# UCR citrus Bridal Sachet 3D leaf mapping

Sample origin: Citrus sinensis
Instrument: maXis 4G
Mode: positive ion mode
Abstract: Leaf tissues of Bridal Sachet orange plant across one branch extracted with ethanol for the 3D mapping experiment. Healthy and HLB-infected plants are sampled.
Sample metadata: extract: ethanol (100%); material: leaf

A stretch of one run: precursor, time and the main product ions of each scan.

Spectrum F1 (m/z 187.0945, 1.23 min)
97.065,50|98.973,34|119.034,38|126.953,24|128.951,40|129.950,38|141.955,38|143.068,38
145.928,44|145.995,42|146.956,73|147.046,30|154.941,52|159.013,48|159.970,95|163.036,77
163.938,188|170.961,22|174.963,48|177.048,44|183.091,52|183.176,28|183.952,48|187.094,999

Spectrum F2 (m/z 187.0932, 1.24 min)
105.042,77|110.070,84|118.940,50|124.955,63|125.061,74|128.945,167|134.960,90|140.055,114
141.954,150|141.985,70|142.955,77|147.049,70|147.936,80|153.959,40|158.993,87|159.974,170
163.037,87|163.899,67|163.943,63|166.031,144|176.051,50|176.982,84|181.127,100|181.954,147
182.946,107|182.976,87|183.042,97|187.093,999

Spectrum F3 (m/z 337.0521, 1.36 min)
81.035,59|105.036,66|107.038,47|119.044,49|128.987,76|147.044,49|177.009,53|187.046,38
188.036,81|309.212,34|319.044,108|335.222,53|337.054,999

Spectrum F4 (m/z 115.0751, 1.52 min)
90.948,82|97.066,432|115.078,999

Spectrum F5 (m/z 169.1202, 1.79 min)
111.043,68|148.019,47|160.059,82|169.120,999

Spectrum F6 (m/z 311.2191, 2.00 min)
133.962,75|167.104,999|168.111,119|186.006,55|208.127,144|259.093,58|278.058,53|293.057,66
309.203,53

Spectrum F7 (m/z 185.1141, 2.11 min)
84.962,50|109.066,57|133.942,76|134.978,59|141.956,71|143.061,78|143.967,45|153.955,54
155.973,26|158.973,66|159.969,43|160.975,62|161.967,43|162.004,121|163.113,128|163.922,43
163.940,50|166.972,69|167.035,78|177.004,50|178.978,45|180.016,52|185.116,999

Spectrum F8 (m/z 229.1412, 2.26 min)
121.018,49|128.010,64|141.966,67|167.082,41|181.974,64|204.961,69|209.064,56|229.139,999

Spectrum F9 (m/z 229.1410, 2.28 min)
134.013,79|158.987,53|189.076,68|192.052,47|204.964,94|210.992,38|219.095,71|229.140,999

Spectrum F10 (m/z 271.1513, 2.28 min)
119.048,32|121.019,32|247.087,115|249.096,39|255.971,56|269.149,32|271.152,999

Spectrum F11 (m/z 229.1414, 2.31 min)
163.937,113|181.945,75|205.009,56|229.141,999

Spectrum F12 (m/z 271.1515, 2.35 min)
131.051,32|165.040,21|173.034,35|203.031,26|205.000,19|215.117,24|224.969,29|230.069,42
238.993,39|243.118,20|251.144,30|252.191,15|253.176,27|266.916,21|268.996,42|269.139,19
271.151,999

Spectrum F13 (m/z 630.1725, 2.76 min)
85.029,66|129.056,102|137.054,57|143.002,46|147.069,57|153.017,162|177.053,167|179.041,53
195.025,73|201.008,48|245.037,48|254.899,47|286.046,48|301.068,114|303.086,999|304.088,181
317.027,45|328.059,49|331.060,55|331.099,147|341.036,106|359.041,227|377.057,270|378.058,46
395.068,123|431.133,79|449.141,122|450.167,59|465.137,205|476.115,577|483.112,109|485.128,70
521.086,53|611.191,89|612.200,46|630.170,951

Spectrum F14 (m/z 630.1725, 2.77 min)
85.029,48|129.054,80|130.058,41|147.065,34|153.018,206|177.054,191|192.014,38|195.024,68
231.039,46|237.028,53|245.033,35|303.087,999|304.089,202|325.068,39|331.072,62|331.093,77
341.032,73|342.039,38|344.020,49|345.105,39|359.051,75|377.053,127|378.060,42|395.064,127
419.064,55|431.139,81|449.145,115|450.139,36|461.068,43|465.139,131|476.114,479|483.110,56
503.087,35|521.090,69|611.195,58|630.166,335

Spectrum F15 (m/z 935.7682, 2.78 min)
129.057,46|147.065,52|153.016,210|177.055,115|195.028,82|201.002,66|250.042,51|251.023,102
301.074,46|302.076,91|303.087,999|304.090,163|325.070,47|331.078,61|345.096,66|359.042,264
377.052,191|395.066,180|413.061,47|413.128,61|431.130,48|449.147,164|465.137,173|476.117,116
503.088,52|521.096,124|630.166,408|630.676,260|631.169,69|631.209,46|633.176,69|643.105,61
649.149,79|667.158,352|668.157,79|685.172,105

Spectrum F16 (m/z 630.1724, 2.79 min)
129.055,217|147.064,230|153.016,257|177.057,284|185.038,102|192.012,132|195.030,173|204.985,98
251.021,132|258.055,152|286.054,91|301.069,132|303.086,999|304.088,247|325.084,149|326.083,95
331.105,295|341.029,268|359.033,139|361.027,95|361.058,98|365.066,91|377.052,549|378.058,200
395.055,139|418.152,102|431.141,213|449.136,227|465.139,298|476.113,406|479.142,91|503.089,125
521.093,176|522.100,149|557.110,95|630.168,715

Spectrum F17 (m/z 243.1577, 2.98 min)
178.945,59|183.101,72|185.981,53|221.005,106|243.156,999

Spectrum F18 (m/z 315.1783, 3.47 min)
106.037,41|131.029,75|131.049,66|145.026,110|149.051,32|177.051,48|247.120,48|254.936,64
261.114,36|273.981,36|274.888,41|287.110,55|297.068,48|304.968,50|313.163,46|315.179,999

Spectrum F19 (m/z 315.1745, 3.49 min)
105.033,37|146.033,41|150.072,102|173.002,41|177.053,275|213.965,63|215.202,41|226.056,78
234.872,41|236.996,63|240.241,44|255.146,49|256.094,76|261.034,39|266.992,61|274.035,66
279.031,41|281.152,61|285.065,41|287.102,58|290.024,51|310.123,63|312.100,51|313.211,49
315.177,999

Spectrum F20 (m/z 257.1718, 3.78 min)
113.962,137|115.053,141|133.100,81|147.044,68|165.087,97|166.134,97|181.001,105|189.054,129
192.964,129|194.153,72|194.982,48|195.977,85|207.994,93|209.030,145|214.987,89|219.010,93
220.059,89|224.010,97|230.032,129|230.977,97|234.026,89|234.988,113|236.016,125|236.904,77
245.026,85|250.103,169|251.058,93|254.972,121|257.170,999

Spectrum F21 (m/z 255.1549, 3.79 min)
117.067,40|124.040,37|153.978,19|160.984,73|178.058,30|190.033,30|196.020,37|201.092,48
203.937,38|211.138,37|213.001,32|224.142,22|231.087,29|234.986,30|237.143,67|241.141,32
245.046,40|245.097,40|250.091,19|255.156,999

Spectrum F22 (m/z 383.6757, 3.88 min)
91.099,27|107.088,46|130.065,40|136.076,27|145.027,42|158.902,33|163.019,46|190.056,29
217.019,48|217.092,40|233.029,27|233.101,58|245.120,58|257.098,23|257.216,21|258.061,39
260.144,54|264.103,44|274.089,52|276.047,48|282.139,39|296.114,31|304.029,50|316.073,40
325.921,44|327.134,54|345.167,42|345.278,23|347.347,21|368.937,52|369.705,69|374.678,123
376.137,75|383.678,999

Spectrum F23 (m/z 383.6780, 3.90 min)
130.064,146|145.029,44|151.990,49|159.016,42|181.024,49|196.154,73|198.101,55|201.053,51
210.043,51|221.094,66|230.099,73|232.938,80|251.068,62|253.824,35|253.928,40|254.113,120
257.114,71|263.968,49|277.109,58|279.018,33|293.146,38|304.121,31|325.164,64|326.161,53
332.169,95|344.061,31|344.176,62|350.171,31|361.155,55|364.199,64|365.658,64|368.673,51
369.171,75|369.678,115|374.676,425|383.675,999

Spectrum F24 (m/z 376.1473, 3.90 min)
130.069,44|131.070,46|142.016,35|181.060,66|183.877,35|188.031,59|242.040,55|243.089,46
246.090,40|308.103,46|312.131,44|320.098,55|322.110,64|339.132,42|340.088,42|347.176,51
347.916,46|359.038,37|360.081,51|361.129,77|369.147,37|373.165,51|373.663,136|374.160,224
376.150,999

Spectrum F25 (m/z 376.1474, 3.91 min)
125.094,64|130.064,149|142.056,49|154.018,41|170.059,57|171.071,54|225.063,67|232.015,67
246.074,75|271.123,59|280.128,51|281.052,77|293.130,72|300.077,62|304.092,39|314.789,59
317.063,54|319.058,59|326.104,44|327.950,44|331.149,46|337.115,44|339.070,64|343.129,36
345.058,67|349.122,39|355.038,39|365.094,62|367.098,46|376.147,999

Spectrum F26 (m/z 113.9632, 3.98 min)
90.948,103|101.507,99|101.529,103|113.962,999

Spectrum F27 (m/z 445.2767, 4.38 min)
149.065,30|177.049,35|205.025,41|279.084,58|297.875,32|305.146,28|313.062,16|343.101,46
355.049,36|357.145,36|362.052,29|373.920,28|374.162,38|375.011,29|379.690,39|403.053,28
408.247,33|421.652,32|424.326,35|425.952,33|426.204,41|442.361,48|443.247,19|445.279,999

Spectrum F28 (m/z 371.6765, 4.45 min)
120.082,18|164.025,18|168.053,18|185.077,26|194.071,15|196.099,15|199.138,24|202.086,19
205.045,13|211.067,16|236.113,15|251.184,13|252.099,15|278.146,14|279.122,18|279.921,13
300.155,16|313.658,21|318.144,26|326.665,35|327.162,20|327.665,13|335.672,38|336.159,13
339.665,13|340.655,25|348.677,14|349.661,129|350.158,32|350.674,17|362.668,31|363.178,25
371.677,999

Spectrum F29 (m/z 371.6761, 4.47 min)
145.032,21|169.082,20|187.080,19|210.974,23|220.082,21|235.101,29|243.066,30|256.142,28
267.134,19|282.127,17|292.125,22|301.134,21|313.158,20|314.072,24|314.151,17|319.148,17
327.659,24|329.086,24|336.170,18|340.660,62|341.158,19|341.656,17|343.081,166|344.085,23
345.047,25|346.955,19|349.665,102|357.098,42|357.677,19|358.090,29|358.173,22|362.672,65
371.676,999

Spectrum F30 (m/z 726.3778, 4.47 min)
159.063,67|177.129,62|184.107,56|204.123,65|271.116,62|276.941,67|311.096,132|323.224,48
349.234,65|363.661,59|367.253,79|371.676,70|416.978,62|419.035,48|423.044,73|423.263,73
423.873,76|429.808,73|440.264,73|483.026,53|492.254,56|517.311,51|529.014,62|535.673,81
546.326,56|574.360,79|575.278,51|616.386,95|654.365,62|665.108,65|667.407,59|682.351,104
683.368,51|705.389,53|708.369,51|726.387,999

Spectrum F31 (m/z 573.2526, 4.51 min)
155.009,72|207.998,38|215.020,23|355.983,27|388.939,59|395.030,30|449.915,40|466.085,30
482.232,70|492.837,38|500.541,30|510.230,44|535.024,49|539.501,34|544.582,63|562.019,59
568.982,25|570.230,29|571.267,63|573.254,999

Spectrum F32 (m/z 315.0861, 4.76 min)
158.053,74|161.004,92|184.105,115|184.995,78|225.083,129|226.059,101|226.082,51|227.061,74
246.929,97|254.060,290|255.059,83|256.057,92|282.049,92|285.042,124|285.169,106|300.063,226
315.089,999

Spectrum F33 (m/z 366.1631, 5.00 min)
91.056,69|110.972,72|116.985,72|121.094,146|123.118,92|133.097,86|140.987,55|149.095,83
159.000,63|184.971,66|201.996,63|210.897,66|223.010,89|239.098,77|243.050,55|254.107,80
256.107,66|277.213,95|278.243,75|284.116,86|293.061,63|303.942,98|311.063,66|329.123,55
337.018,98|339.214,72|349.234,57|357.159,999|357.663,433|358.119,63|358.155,57|359.158,55
363.124,72|366.161,319

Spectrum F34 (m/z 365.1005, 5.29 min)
99.079,86|135.124,65|140.996,78|161.126,100|167.998,65|202.998,94|206.947,62|225.076,59
245.183,48|261.059,48|262.112,46|275.201,73|276.877,65|307.202,81|335.053,175|341.126,54
349.244,54|350.072,210|351.261,62|355.035,75|365.105,999

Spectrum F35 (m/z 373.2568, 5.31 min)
130.995,67|162.968,80|181.012,51|197.013,97|243.062,89|256.075,118|257.004,72|286.996,89
291.009,105|304.910,97|311.009,101|317.064,101|345.052,215|361.094,63|364.417,89|371.242,223
373.257,999

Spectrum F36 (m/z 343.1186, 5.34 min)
125.033,77|173.046,69|177.893,42|213.052,96|237.171,50|240.222,92|254.057,42|262.103,96
271.949,115|275.105,100|281.074,85|282.091,177|283.082,73|284.068,115|284.259,73|285.077,123
287.982,58|297.073,169|298.836,69|299.066,77|307.027,92|309.074,81|310.080,88|311.082,42
312.060,135|313.061,188|314.076,58|325.909,146|327.089,188|328.101,215|329.101,69|343.120,999

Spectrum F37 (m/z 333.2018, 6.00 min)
99.988,89|155.108,65|193.028,48|195.967,43|201.147,54|258.157,57|259.038,67|276.117,78
289.094,43|297.038,51|300.372,54|312.064,94|318.224,43|323.053,43|331.205,30|333.199,999

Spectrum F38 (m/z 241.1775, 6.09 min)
81.031,760|83.044,132|128.993,136|139.072,999|142.061,390|143.058,195|149.060,117|153.089,253
167.103,102|168.103,78|171.068,78|183.136,507|190.965,58|191.020,146|194.981,151|195.012,68
195.972,97|199.075,229|201.972,122|207.965,190|211.131,278|212.128,112|220.026,107|221.152,83
241.175,239

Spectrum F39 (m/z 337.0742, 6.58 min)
139.998,45|141.109,82|170.016,25|191.044,42|194.984,40|198.971,51|207.036,45|210.047,36
218.855,78|235.997,38|247.950,33|269.993,38|277.212,47|278.989,31|283.049,36|295.958,31
299.927,76|310.786,38|313.916,38|318.903,51|327.959,51|328.407,45|331.974,54|337.075,999

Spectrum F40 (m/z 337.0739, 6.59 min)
197.018,74|202.102,50|207.015,85|224.167,42|227.041,50|251.102,61|296.885,48|299.090,66
335.071,66|337.075,999
